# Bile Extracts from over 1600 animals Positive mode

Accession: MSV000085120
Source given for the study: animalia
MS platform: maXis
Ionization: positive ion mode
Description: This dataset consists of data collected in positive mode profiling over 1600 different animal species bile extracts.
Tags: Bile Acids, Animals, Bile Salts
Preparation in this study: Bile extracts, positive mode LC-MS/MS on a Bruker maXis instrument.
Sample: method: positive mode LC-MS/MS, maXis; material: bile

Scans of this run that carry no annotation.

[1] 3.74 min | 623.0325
393.9696 184
413.9749 148
415.9738 156
455.9886 202
475.9899 218
477.9880 398
540.0062 999
541.0123 141
558.0130 302
623.0300 947

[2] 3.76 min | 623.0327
331.9551 152
393.9687 237
413.9805 126
455.9868 241
475.9982 227
477.9907 416
540.0056 999
541.0051 127
558.0165 329
623.0308 937

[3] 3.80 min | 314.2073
117.0691 105
155.0761 96
158.0903 194
167.0691 453
182.0898 999
183.0926 96
198.0881 443
199.0957 200
214.1192 570
314.2068 195

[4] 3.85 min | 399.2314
114.0701 223
123.0777 141
129.0702 148
225.0845 241
227.1281 220
365.1935 146
368.2189 154
397.2019 266
397.2381 194
399.2332 999

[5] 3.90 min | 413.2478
105.0705 136
109.0648 147
133.0610 123
135.0457 176
135.0811 128
161.0952 151
177.0925 130
411.1571 122
411.2144 218
413.2427 999

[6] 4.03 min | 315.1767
119.0831 94
131.0873 161
133.0674 141
175.1086 75
184.1313 77
222.1444 110
247.0879 94
284.1965 82
313.1644 78
315.1748 999

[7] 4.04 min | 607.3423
311.1785 93
315.1785 222
316.1838 63
317.1725 51
321.1649 92
395.2072 53
434.2299 77
604.3081 66
605.3309 67
607.3418 999

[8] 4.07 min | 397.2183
137.0594 239
170.0909 168
196.1422 229
238.1485 253
264.1661 189
266.1178 194
266.1546 268
298.1445 218
298.1742 233
397.2191 999

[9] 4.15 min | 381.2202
101.0612 166
105.0692 314
114.0654 255
129.0672 206
137.0451 999
145.0631 159
145.1000 217
232.1425 164
379.1689 168
379.2125 272

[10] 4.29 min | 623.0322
331.9529 115
393.9694 199
413.9768 136
415.9653 144
455.9886 172
475.9922 208
477.9878 344
540.0058 999
558.0164 305
623.0319 918

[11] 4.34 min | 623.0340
331.9550 138
393.9692 222
413.9744 147
415.9672 121
455.9886 191
475.9943 234
477.9901 377
540.0062 999
558.0172 312
623.0312 987

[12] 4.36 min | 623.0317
331.9506 142
393.9718 246
413.9781 143
415.9721 152
455.9909 173
475.9921 223
477.9895 354
540.0066 906
558.0145 234
623.0318 999

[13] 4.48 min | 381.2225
105.0691 174
107.0512 133
135.0823 159
143.0845 124
157.0990 168
210.1139 141
291.1851 129
348.2296 148
379.2099 284
381.2239 999

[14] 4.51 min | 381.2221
114.0677 90
135.0786 112
137.0593 145
145.0665 103
147.0793 103
163.0720 90
250.1564 132
379.1878 149
379.2131 167
381.2212 999

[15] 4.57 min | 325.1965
105.0698 88
121.0665 103
133.0988 97
145.1006 113
147.1197 88
157.0990 83
159.1139 84
171.1184 82
275.2010 136
325.1955 999

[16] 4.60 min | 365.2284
107.0497 125
107.0842 149
131.0866 126
143.0868 149
149.0961 159
159.0842 110
183.1136 110
209.1145 107
332.2220 118
365.2270 999

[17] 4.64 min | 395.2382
105.0709 105
109.0977 100
117.0687 99
209.1173 103
223.0949 125
236.1774 131
238.1512 150
252.1571 110
393.2182 200
395.2398 999

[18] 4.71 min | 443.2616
169.0890 76
269.1343 848
270.1407 156
297.1654 160
340.2173 58
395.2389 216
397.2182 999
398.2209 205
411.2305 115
441.2814 640

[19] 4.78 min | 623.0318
393.9655 177
413.9777 168
415.9754 161
455.9853 231
475.9981 233
477.9881 428
540.0055 999
541.0109 129
558.0164 294
623.0319 922

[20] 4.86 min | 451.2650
119.0859 120
170.0955 108
262.1485 97
263.1298 113
306.1740 110
338.2035 225
418.2687 115
449.2124 170
449.2527 205
451.2641 999

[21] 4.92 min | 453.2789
123.0799 76
147.1167 72
170.0905 98
173.0961 69
282.1856 70
324.1971 81
340.2063 83
420.2808 120
451.2542 562
453.2785 999

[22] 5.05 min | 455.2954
170.0951 12
236.1658 12
239.1238 999
240.1261 122
241.1308 30
267.1570 16
283.1546 17
425.2869 19
453.2767 77
455.2949 948

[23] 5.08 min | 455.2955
225.1096 14
239.1245 405
240.1267 51
267.1496 14
283.1503 16
308.1958 15
423.2725 12
425.2907 16
453.2773 115
455.2949 999

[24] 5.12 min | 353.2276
105.0695 244
117.0702 307
119.0821 274
121.0659 251
131.0861 273
145.1017 280
147.0804 350
147.1173 285
161.0963 246
353.2278 999

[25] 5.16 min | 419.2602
107.0864 25
117.0718 24
121.0640 25
133.0657 24
137.0450 999
138.0465 49
145.1027 38
147.0837 31
417.1753 28
417.2107 36

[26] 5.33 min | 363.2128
99.0451 135
119.0848 134
129.0697 128
133.0615 197
143.0793 137
145.0651 164
145.0988 191
157.0969 190
161.0981 116
363.2119 999

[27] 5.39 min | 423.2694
129.0654 44
133.1009 46
157.1002 42
161.0996 47
171.1167 58
259.1305 46
265.1391 51
421.1653 50
421.2446 159
423.2685 999

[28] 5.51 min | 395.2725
95.0834 120
107.0488 147
117.0712 158
133.0984 126
143.0849 144
145.1020 209
147.0812 131
393.2270 350
393.2552 509
395.2700 999

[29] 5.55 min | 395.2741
105.0688 19
117.0666 25
135.0780 16
145.1034 20
147.0781 37
161.0987 21
237.1445 19
379.2436 29
393.2508 107
395.2719 999

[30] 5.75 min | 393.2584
105.0702 214
133.0656 122
135.1136 116
145.1022 173
159.0829 133
161.0927 117
171.1193 144
349.1958 185
391.2359 397
393.2549 999

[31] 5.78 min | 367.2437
117.0686 123
119.0870 88
133.0999 92
143.0816 111
147.0838 82
193.1188 83
269.1725 73
306.1820 98
365.2162 106
367.2423 999

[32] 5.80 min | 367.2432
109.1018 140
119.0827 83
131.0853 142
135.0819 106
151.1096 76
161.0976 90
179.1413 131
181.1045 81
365.2229 102
367.2433 999

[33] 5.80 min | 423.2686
109.0635 22
121.1041 17
149.0948 17
153.0584 18
269.1369 112
375.2115 25
393.2502 21
407.2394 56
421.2561 121
423.2710 999

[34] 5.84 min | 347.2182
95.0884 186
105.0731 165
117.0691 190
129.0682 213
131.0862 217
145.0643 171
157.1000 219
159.0775 190
185.0914 209
347.2169 999

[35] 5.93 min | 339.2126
95.0857 111
107.0856 117
109.0616 55
109.0995 116
119.0879 64
121.1040 84
135.1114 66
193.1592 59
337.2676 101
339.2133 999

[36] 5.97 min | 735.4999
184.0733 51
279.1574 31
377.2350 33
379.2429 815
380.2477 183
381.2586 999
382.2629 176
391.2411 83
395.2714 34
407.2733 92

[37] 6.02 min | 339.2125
95.0838 190
105.0696 151
107.0529 189
107.0867 199
109.1012 169
131.0864 239
137.0966 246
149.0948 174
275.1972 128
339.2092 999

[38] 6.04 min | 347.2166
121.0639 135
131.0880 172
149.0917 160
159.1199 190
161.0991 239
169.1006 149
173.1309 158
215.1457 162
239.1243 407
347.2157 999

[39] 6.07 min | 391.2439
105.0702 96
131.0854 181
135.1160 95
147.0804 103
165.0871 93
184.0677 116
251.1215 112
301.1367 105
389.2302 124
391.2424 999

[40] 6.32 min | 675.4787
184.0715 33
345.2024 11
347.2135 19
349.2321 999
350.2360 210
351.2463 125
352.2513 16
353.2645 45

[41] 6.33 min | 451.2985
145.1046 32
184.0739 47
297.1656 88
401.2488 28
421.2564 32
421.2955 28
433.2510 45
435.2677 85
449.2838 132
451.2986 999

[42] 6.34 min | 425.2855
223.1287 525
237.1456 165
305.1673 71
337.1971 999
338.2022 154
377.2660 352
393.2670 72
407.2790 147
423.2694 130
425.2808 334

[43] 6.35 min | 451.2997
135.1135 58
137.0965 35
147.1150 48
184.0727 77
297.1643 271
421.2635 61
433.2578 49
435.2689 185
449.2519 120
451.3015 999

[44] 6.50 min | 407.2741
147.0839 13
193.1175 38
237.1472 62
291.1557 23
307.1848 153
375.2249 12
387.2505 14
405.2214 17
405.2638 58
407.2747 999

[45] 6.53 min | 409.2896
123.0396 16
133.1013 17
184.0711 19
237.1481 17
253.1416 29
283.1544 17
307.1928 22
393.2474 17
407.2729 234
409.2918 999

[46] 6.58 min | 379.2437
109.0993 29
117.0689 32
121.0997 26
173.1349 27
209.1187 26
267.1575 34
347.2011 58
347.2325 34
377.2698 222
379.2436 999

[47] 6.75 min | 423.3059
109.1010 20
121.1006 27
184.0726 18
249.1428 16
255.1252 18
373.2264 16
393.2875 14
421.1811 19
421.2886 302
423.3031 999

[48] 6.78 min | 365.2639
95.0830 58
105.0505 38
105.0703 47
121.0865 39
149.0930 48
151.1112 40
197.1246 39
311.1869 40
363.2482 241
365.2638 999

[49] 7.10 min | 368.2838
95.0846 27
121.0981 21
149.0128 22
163.1155 22
223.0468 20
334.2366 22
365.2657 197
366.1650 28
366.2673 999
368.2831 310

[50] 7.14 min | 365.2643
119.0793 7
135.1149 5
145.1058 6
155.1100 5
187.1410 7
209.1142 47
210.1132 7
333.2417 12
363.2497 306
365.2626 999

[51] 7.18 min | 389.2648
173.0962 88
204.1395 96
205.1238 132
219.1335 118
223.1052 76
233.0748 73
276.1751 120
359.2548 72
387.2269 97
389.2633 999

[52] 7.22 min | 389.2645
145.0961 58
223.1453 38
233.1965 38
235.1000 44
235.1306 60
307.2313 65
359.2532 46
387.2469 60
387.2784 42
389.2627 999

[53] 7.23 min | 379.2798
125.0985 50
129.0696 51
135.1122 57
147.1030 47
157.1003 48
161.1431 48
171.1186 61
248.2132 49
377.2666 275
379.2754 999

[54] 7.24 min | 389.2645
95.0823 26
129.0648 30
159.1164 36
161.1309 26
165.1252 55
195.0799 28
195.1020 81
235.1312 49
359.2577 31
389.2630 999

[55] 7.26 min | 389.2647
121.0989 38
195.0985 61
196.0994 31
235.1281 186
359.2275 34
386.2503 31
387.2256 41
387.2506 87
387.3087 31
389.2618 999

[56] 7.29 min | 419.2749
333.2411 22
355.2216 43
356.2265 29
357.2415 19
387.2478 320
388.2513 80
389.2613 55
417.2596 26
417.2956 42
419.2735 999

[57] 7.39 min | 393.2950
121.1045 21
163.1518 21
191.1087 23
237.1456 151
238.1513 19
359.2751 27
361.2676 75
362.2829 24
391.2798 999
393.2932 678

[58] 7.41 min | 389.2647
142.9789 16
184.0715 18
236.1348 17
237.1434 139
238.1442 27
332.2774 23
361.2473 19
361.2757 33
387.2537 62
389.2622 999

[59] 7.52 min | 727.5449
237.1450 24
359.2535 118
360.2583 32
361.2672 13
391.2787 999
392.2824 245
393.2869 42

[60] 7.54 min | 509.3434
207.0996 106
221.1141 585
225.1077 315
235.1293 321
256.2643 448
281.1324 112
283.2283 120
283.2601 202
507.3255 743
509.3409 999

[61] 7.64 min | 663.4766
184.0732 986
185.0743 64
311.2574 46
313.2671 30
335.2542 55
353.2251 45
409.2517 51
660.4542 73
661.4514 329
663.4782 999

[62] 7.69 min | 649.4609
184.0715 37
313.2722 23
349.2363 28
367.2448 121
395.2439 29
423.2753 73
477.3176 26
646.4458 46
647.4450 210
649.4620 999

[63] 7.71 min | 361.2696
95.0838 76
119.0822 103
131.0819 63
135.0844 64
191.1065 65
199.1502 120
215.1779 79
341.3029 65
359.2488 134
361.2658 999

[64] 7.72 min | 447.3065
361.2739 37
383.2552 55
385.2680 33
415.1636 20
415.2813 363
416.2839 79
417.2868 52
418.2992 30
445.3217 33
447.3047 999

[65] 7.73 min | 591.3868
225.1087 122
239.0895 53
253.1386 46
281.1365 141
309.1597 70
337.1588 53
363.2525 58
391.2810 67
589.3905 288
591.3876 999

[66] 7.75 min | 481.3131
107.0907 71
109.1026 216
154.1202 75
169.0506 142
184.0742 78
229.1445 120
313.2744 130
314.2790 98
479.3276 482
481.3100 999

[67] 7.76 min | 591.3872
121.1009 75
225.1101 99
281.1349 205
309.1667 74
337.1563 75
363.2505 83
391.2770 96
589.2934 84
589.4033 471
591.3904 999

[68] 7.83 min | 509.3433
133.0993 41
203.1217 30
211.2053 26
225.1093 203
281.1323 68
285.2373 74
407.2756 30
506.3545 28
507.3291 160
509.3413 999

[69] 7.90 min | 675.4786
184.0728 999
185.0759 37
335.2173 22
339.2887 22
349.2362 50
365.2312 23
367.2449 23
672.4558 55
673.4547 154
675.4763 385

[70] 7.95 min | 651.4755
109.1015 22
313.2719 43
367.1886 30
367.2426 180
368.2454 42
423.2686 92
648.4485 73
648.5005 35
649.4588 249
651.4785 999

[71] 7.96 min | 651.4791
285.2394 26
313.2725 28
339.2822 25
367.2432 136
368.2437 28
423.2709 63
424.2751 18
648.4504 66
649.4588 255
651.4796 999

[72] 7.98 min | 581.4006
241.1031 71
241.1292 65
267.1017 71
267.1226 98
285.2396 132
297.1647 196
313.2626 69
578.3887 71
579.3857 848
581.4013 999

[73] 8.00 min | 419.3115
97.0611 65
133.0862 73
160.0890 62
184.0741 188
221.0506 79
264.2712 154
265.1875 107
387.2381 79
417.2834 63
419.3071 999

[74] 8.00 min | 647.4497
209.1175 117
235.1292 164
313.2658 162
337.2029 103
339.2817 112
367.2469 214
423.2743 122
644.4471 229
645.4388 724
647.4504 999

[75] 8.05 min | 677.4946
124.9982 18
184.0722 999
185.0759 61
367.2421 48
368.2436 11
395.2652 11
423.2664 26
674.4619 25
675.4746 105
677.4936 563

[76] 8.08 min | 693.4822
184.0725 281
195.0592 99
221.1159 94
223.1285 105
349.2326 131
393.2163 92
605.4049 243
690.4915 262
691.4945 999
693.4726 628

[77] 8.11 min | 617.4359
107.0877 40
135.1155 39
265.1786 41
281.1368 166
309.1640 42
335.2176 89
391.2392 44
540.0037 45
615.4175 157
617.4318 999

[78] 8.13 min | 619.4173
281.1367 152
413.9762 86
415.9686 89
455.9876 124
475.9925 86
477.9897 135
540.0065 462
558.0152 107
617.4359 819
619.4175 999

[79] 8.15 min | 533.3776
119.0876 38
121.1008 36
195.0970 119
221.1143 47
251.1263 54
313.2757 46
339.2908 107
361.2633 36
531.3646 92
533.3807 999

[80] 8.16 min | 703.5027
184.0727 999
185.0790 53
349.2376 22
367.2443 42
393.2278 20
423.2621 32
533.3876 20
700.4880 104
701.4897 288
703.5079 716

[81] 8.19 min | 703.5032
124.9998 24
184.0728 999
185.0759 71
349.2349 23
367.2383 49
391.2108 25
423.2683 32
700.4832 98
701.4808 269
703.5068 635

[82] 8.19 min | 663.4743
349.1943 99
351.2081 56
353.2206 42
367.2450 67
381.2601 134
437.2877 61
660.4579 77
661.3141 43
661.4605 670
663.4728 999

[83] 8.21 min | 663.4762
349.1969 65
353.2308 40
367.2450 49
381.2591 113
382.2650 41
437.2894 62
559.3910 39
660.4544 57
661.4600 486
663.4783 999

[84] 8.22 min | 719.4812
184.0743 677
323.1449 149
349.2339 286
407.2274 122
631.4150 260
715.4878 132
716.4971 311
717.3430 118
717.4589 887
717.4994 999

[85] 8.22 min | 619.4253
281.1355 88
335.2178 135
391.2430 76
475.9915 69
477.9897 169
540.0031 368
558.0180 149
616.4334 84
617.4376 411
619.4323 999

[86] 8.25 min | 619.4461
281.1333 107
335.2224 113
393.9674 132
475.9981 113
477.9913 208
540.0032 366
558.0136 112
616.4342 131
617.4349 570
619.4539 999

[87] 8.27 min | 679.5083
184.0731 676
185.0760 62
365.2281 72
367.2491 85
395.2371 58
395.2745 112
423.2690 58
676.4844 163
677.4955 999
679.5061 991

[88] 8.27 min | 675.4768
184.0731 999
185.0771 81
209.1133 51
261.1458 76
295.1479 62
365.2314 59
367.2378 47
672.4952 67
673.4649 180
675.4754 386

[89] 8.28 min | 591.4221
121.1035 110
251.1244 99
253.1067 98
277.1382 272
279.1570 154
475.3046 111
489.3279 130
503.3365 149
589.4135 835
591.4260 999

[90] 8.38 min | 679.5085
184.0733 92
235.1293 27
313.2742 28
367.2422 146
368.2478 23
423.2687 69
424.2697 23
676.4672 37
677.4927 290
679.5097 999

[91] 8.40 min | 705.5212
184.0725 162
339.2893 28
367.2441 134
395.2742 39
423.2690 79
451.3016 25
533.3787 23
702.4958 70
703.4955 263
705.5259 999

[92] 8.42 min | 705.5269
184.0736 115
339.2912 24
367.2456 109
368.2519 20
423.2686 59
424.2737 24
533.3757 17
702.5023 56
703.5038 170
705.5263 999

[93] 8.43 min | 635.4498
297.1674 236
298.1695 36
325.1942 64
335.2152 71
339.2841 44
353.1961 90
535.3907 33
632.4595 72
633.4641 521
635.4482 999

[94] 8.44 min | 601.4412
149.1314 63
289.1806 64
293.1711 79
331.2245 122
333.2343 64
347.2237 84
349.2303 240
350.2398 60
599.4302 394
601.4370 999

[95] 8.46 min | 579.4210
209.1130 45
241.1414 69
293.2084 34
295.1891 35
297.1703 44
349.2327 43
576.4319 36
577.3295 47
577.4368 416
579.4242 999

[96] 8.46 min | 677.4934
184.0728 584
209.1135 146
221.1140 132
235.1316 146
323.1823 131
365.2305 147
367.2437 146
674.4761 219
675.4852 534
677.4972 999

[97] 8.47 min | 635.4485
297.1562 102
309.1673 50
335.2214 75
339.2848 51
351.2539 79
353.1947 50
535.3931 63
632.4557 137
633.4660 999
635.4507 784

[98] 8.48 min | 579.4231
209.1148 64
241.1171 46
241.1400 63
285.2381 84
293.2095 84
297.1619 77
349.2266 66
576.4203 119
577.4384 999
579.4205 942

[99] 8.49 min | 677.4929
184.0725 311
209.1147 134
221.1132 100
235.1291 85
295.1515 98
365.2308 204
367.2374 69
674.4743 120
675.4825 351
677.4940 999

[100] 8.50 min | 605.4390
295.1890 74
309.1610 84
313.2733 66
321.2044 75
323.2202 78
349.2318 185
379.2483 60
602.4055 77
603.4588 817
605.4348 999
